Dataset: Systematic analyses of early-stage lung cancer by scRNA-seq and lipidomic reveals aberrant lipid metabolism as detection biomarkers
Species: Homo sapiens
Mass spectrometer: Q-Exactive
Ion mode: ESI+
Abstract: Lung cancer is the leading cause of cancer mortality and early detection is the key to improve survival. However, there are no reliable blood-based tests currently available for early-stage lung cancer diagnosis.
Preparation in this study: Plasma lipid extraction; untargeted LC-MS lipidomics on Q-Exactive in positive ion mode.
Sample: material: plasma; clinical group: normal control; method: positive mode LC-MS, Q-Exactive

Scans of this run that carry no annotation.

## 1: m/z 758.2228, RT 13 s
m/z, интенсивность
73.0474, 0.31
91.0005, 0.06
91.0580, 0.57
91.9301, 0.07
94.9686, 0.07
149.0452, 0.17
167.0560, 0.55
225.0425, 0.15
239.0956, 0.34
281.0532, 0.10
285.0117, 0.09
299.0617, 1.00
300.0633, 0.15
339.7803, 0.08
344.9760, 0.11
355.0706, 0.16
359.0284, 0.39
429.0885, 0.09
448.4346, 0.08
503.1065, 0.34
563.7762, 0.07
687.9662, 0.09

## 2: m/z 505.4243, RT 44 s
m/z, интенсивность
59.0613, 1.00
505.4231, 0.36

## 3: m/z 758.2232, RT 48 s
m/z, интенсивность
55.0011, 0.05
73.0475, 0.30
91.0580, 0.62
91.9295, 0.08
149.0460, 0.05
167.0559, 0.38
221.0849, 0.06
225.0431, 0.23
239.0953, 0.23
281.0530, 0.12
283.0303, 0.08
299.0623, 1.00
344.9771, 0.24
359.0282, 0.28
429.0887, 0.26
501.5715, 0.06
503.1057, 0.24

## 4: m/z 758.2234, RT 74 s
m/z, интенсивность
63.0459, 0.05
73.0475, 0.42
91.0580, 0.85
91.9329, 0.08
102.8808, 0.07
119.0941, 0.07
149.0446, 0.25
167.0555, 0.59
191.0159, 0.06
225.0439, 0.24
239.0952, 0.34
281.0513, 0.12
283.0327, 0.09
285.0088, 0.10
296.1967, 0.07
299.0621, 1.00
300.0635, 0.09
308.0300, 0.07
344.9757, 0.31
355.0699, 0.12
359.0278, 0.38
396.2249, 0.07
429.0881, 0.17
503.1098, 0.39
639.9745, 0.08
675.9619, 0.09

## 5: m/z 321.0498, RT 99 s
m/z, интенсивность
59.0613, 0.05
71.0499, 0.07
83.0499, 0.48
97.0056, 0.06
113.0003, 0.19
127.0158, 0.22
165.0314, 0.21
183.0420, 0.08
195.0421, 1.00
196.0454, 0.05
201.0524, 0.05
215.0684, 0.04
229.0029, 0.04
279.0399, 0.04
321.0504, 0.39

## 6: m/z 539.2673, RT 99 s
m/z, интенсивность
59.9159, 0.01
59.9193, 0.05
60.0308, 0.01
481.2627, 0.22
482.2668, 0.03
539.2689, 1.00

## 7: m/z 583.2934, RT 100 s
m/z, интенсивность
64.9227, 0.01
91.9314, 0.01
525.2896, 0.25
526.2939, 0.04
583.2950, 1.00

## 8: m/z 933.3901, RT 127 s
m/z, интенсивность
437.1940, 0.07
517.1738, 0.19
518.1772, 0.19
519.1891, 1.00
520.1927, 0.15

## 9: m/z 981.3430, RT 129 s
m/z, интенсивность
487.1632, 0.45
488.1671, 0.07
517.1739, 1.00
518.1774, 0.16

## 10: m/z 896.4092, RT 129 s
m/z, интенсивность
83.0498, 0.08
107.0859, 0.04
117.0105, 0.12
119.0860, 0.51
135.0811, 0.16
147.0209, 0.05
165.0314, 0.06
175.0159, 0.13
181.0266, 0.06
275.0676, 0.05
331.1311, 0.35
369.1827, 0.04
377.0922, 0.14
387.1940, 0.22
409.1183, 0.09
415.2130, 0.16
433.1550, 0.32
465.1815, 1.00
466.1846, 0.14

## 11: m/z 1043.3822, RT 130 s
m/z, интенсивность
127.0159, 0.05
517.1738, 1.00
518.1777, 0.15
549.1998, 0.81
550.2038, 0.11

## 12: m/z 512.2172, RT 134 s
m/z, интенсивность
55.0218, 0.05
83.0499, 0.34
113.0004, 0.11
127.0157, 0.04
165.0314, 0.14
181.0264, 0.13
189.0316, 0.12
195.0422, 0.97
245.0937, 0.04
313.1205, 0.08
369.1826, 0.07
439.1292, 0.29
495.1919, 1.00
496.1951, 0.16

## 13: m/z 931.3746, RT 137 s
m/z, интенсивность
437.1940, 0.21
517.1735, 1.00
518.1770, 0.12

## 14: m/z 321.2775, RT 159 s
m/z, интенсивность
91.9314, 0.07
209.1514, 1.00
210.1538, 0.08
321.2763, 0.81

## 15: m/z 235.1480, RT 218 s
m/z, интенсивность
118.1232, 0.19
159.0655, 0.23
194.1541, 0.15
220.1251, 0.95
221.1284, 0.15
235.1488, 1.00

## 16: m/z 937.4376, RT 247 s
m/z, интенсивность
91.9317, 0.09
301.1416, 0.97
302.1443, 0.11
659.2888, 1.00
660.2909, 0.20

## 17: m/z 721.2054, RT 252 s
m/z, интенсивность
59.0611, 0.06
84.9120, 1.00
259.1692, 0.14
660.2899, 0.27
661.2885, 0.07

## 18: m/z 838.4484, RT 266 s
m/z, интенсивность
59.0611, 0.04
70.0658, 0.05
91.9323, 0.17
111.0923, 0.89
170.1291, 1.00
171.0916, 0.05

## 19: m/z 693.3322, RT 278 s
m/z, интенсивность
59.0613, 0.82
77.0375, 0.04
88.1127, 0.04
91.9278, 0.09
91.9338, 0.07
189.0316, 0.11
487.1635, 0.17
693.3311, 1.00

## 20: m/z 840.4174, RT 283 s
m/z, интенсивность
74.0970, 0.11
91.9315, 0.12
140.0684, 1.00
723.3384, 0.08

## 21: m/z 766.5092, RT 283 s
m/z, интенсивность
59.0613, 0.12
71.0867, 0.04
91.9278, 0.12
91.9337, 0.14
133.0652, 0.47
177.0913, 1.00
497.6806, 0.04
564.7416, 0.04
766.5093, 0.17

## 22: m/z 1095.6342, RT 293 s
m/z, интенсивность
184.0739, 0.07
427.3038, 1.00
428.3075, 0.15
691.3152, 0.39
692.3171, 0.12

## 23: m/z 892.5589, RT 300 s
m/z, интенсивность
91.9292, 0.16
104.1074, 0.17
163.0393, 0.66
184.0737, 0.12
188.0843, 0.04
203.1076, 0.19
219.1020, 1.00
219.1745, 0.07
220.1065, 0.05
259.1695, 0.77
260.1744, 0.06
892.5591, 0.05

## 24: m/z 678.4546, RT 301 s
m/z, интенсивность
59.0612, 0.17
91.9303, 0.05
104.1075, 0.04
133.0651, 0.37
177.0914, 1.00
184.0735, 0.05
678.4589, 0.17

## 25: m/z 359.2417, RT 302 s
m/z, интенсивность
57.0707, 0.02
59.0500, 0.01
59.0611, 0.02
70.0658, 0.02
71.0861, 0.01
88.0761, 0.02
88.1128, 0.01
91.9285, 0.03
91.9339, 0.02
100.9854, 0.01
106.0864, 0.01
157.8981, 0.01
295.9875, 0.01
359.2415, 1.00

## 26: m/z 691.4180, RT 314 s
m/z, интенсивность
76.9249, 0.01
76.9365, 0.01
83.0499, 0.01
91.9309, 0.01
184.0741, 0.01
195.0423, 0.01
200.9895, 0.01
219.1746, 0.01
310.1168, 0.01
334.0883, 0.01
379.2621, 0.01
400.7263, 0.01
453.3029, 0.01
558.5609, 0.01
565.1978, 0.01
634.2354, 0.01
691.4173, 1.00

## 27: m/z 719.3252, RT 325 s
m/z, интенсивность
57.0709, 0.04
59.0613, 0.18
83.0498, 0.18
91.9301, 0.18
113.0008, 0.08
119.0263, 0.11
147.1165, 0.04
189.0317, 0.78
231.0195, 0.12
241.0632, 0.30
245.0942, 0.31
419.1763, 1.00
420.1767, 0.18
719.3266, 0.52

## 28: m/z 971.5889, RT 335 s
m/z, интенсивность
86.0972, 0.05
91.9286, 0.03
107.9559, 0.03
125.0003, 0.02
165.0548, 0.01
184.0738, 0.25
219.1748, 0.02
254.7979, 0.01
259.1699, 0.02
299.1646, 0.01
301.1778, 0.04
363.3958, 0.01
369.2052, 0.05
385.2022, 0.02
443.2442, 0.05
459.2446, 0.01
529.2803, 0.05
550.1855, 0.01
617.9180, 0.01
693.3971, 0.07
715.5152, 0.02
716.5110, 0.02
719.4182, 0.03
971.5872, 1.00

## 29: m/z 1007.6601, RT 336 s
m/z, интенсивность
86.0973, 0.26
91.9284, 0.19
91.9347, 0.09
125.0002, 0.07
184.0737, 1.00
185.0775, 0.05

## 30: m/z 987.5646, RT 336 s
m/z, интенсивность
86.0971, 0.07
91.9301, 0.15
125.0007, 0.03
184.0740, 0.24
218.2114, 0.02
337.6714, 0.02
378.0063, 0.02
908.0554, 0.02
913.5176, 0.02
913.8564, 0.02
914.5117, 0.02
987.5643, 1.00

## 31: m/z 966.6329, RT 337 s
m/z, интенсивность
184.0736, 0.05
203.1072, 0.19
259.1697, 1.00
260.1727, 0.11

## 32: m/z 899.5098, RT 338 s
m/z, интенсивность
86.0969, 0.08
91.9318, 0.19
184.0741, 0.43
325.2091, 0.04
340.1161, 0.04
478.6817, 0.03
704.7761, 0.04
899.5088, 1.00

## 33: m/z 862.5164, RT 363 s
m/z, интенсивность
86.0972, 0.16
91.9314, 0.10
125.0002, 0.10
184.0738, 1.00
862.5074, 0.13

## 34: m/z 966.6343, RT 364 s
m/z, интенсивность
86.0972, 0.09
91.9294, 0.33
148.1801, 0.06
163.0394, 0.57
163.1126, 0.08
164.0412, 0.06
184.0739, 0.87
188.0839, 0.07
189.0905, 0.06
203.1078, 0.28
211.8108, 0.06
219.1018, 0.87
219.1748, 0.15
259.1696, 1.00
260.1721, 0.11
267.1260, 0.08
312.9197, 0.08
356.3668, 0.07
375.3825, 0.07
745.3864, 0.09
746.3955, 0.09

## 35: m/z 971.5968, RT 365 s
m/z, интенсивность
86.0975, 0.19
91.9282, 0.05
125.0002, 0.16
184.0739, 1.00
858.4537, 0.09
897.5123, 0.18
898.5117, 0.13

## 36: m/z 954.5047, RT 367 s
m/z, интенсивность
86.0974, 0.24
91.9330, 0.05
125.0002, 0.13
184.0739, 1.00
185.0769, 0.07
954.5052, 0.08

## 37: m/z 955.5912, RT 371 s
m/z, интенсивность
86.0972, 0.19
91.9335, 0.05
125.0001, 0.10
184.0738, 1.00
219.1751, 0.09
955.5977, 0.41

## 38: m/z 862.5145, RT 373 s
m/z, интенсивность
86.0973, 0.16
125.0000, 0.08
184.0737, 1.00
862.5087, 0.12

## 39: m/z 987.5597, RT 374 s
m/z, интенсивность
86.0972, 0.33
91.9304, 0.25
125.0001, 0.12
184.0736, 1.00
765.0455, 0.05
954.5555, 0.17
955.5591, 0.06
987.5682, 0.65

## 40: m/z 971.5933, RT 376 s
m/z, интенсивность
86.0972, 0.19
91.9325, 0.12
125.0001, 0.11
184.0738, 1.00
185.0774, 0.04
369.2033, 0.04
938.5793, 0.10
971.5826, 0.49
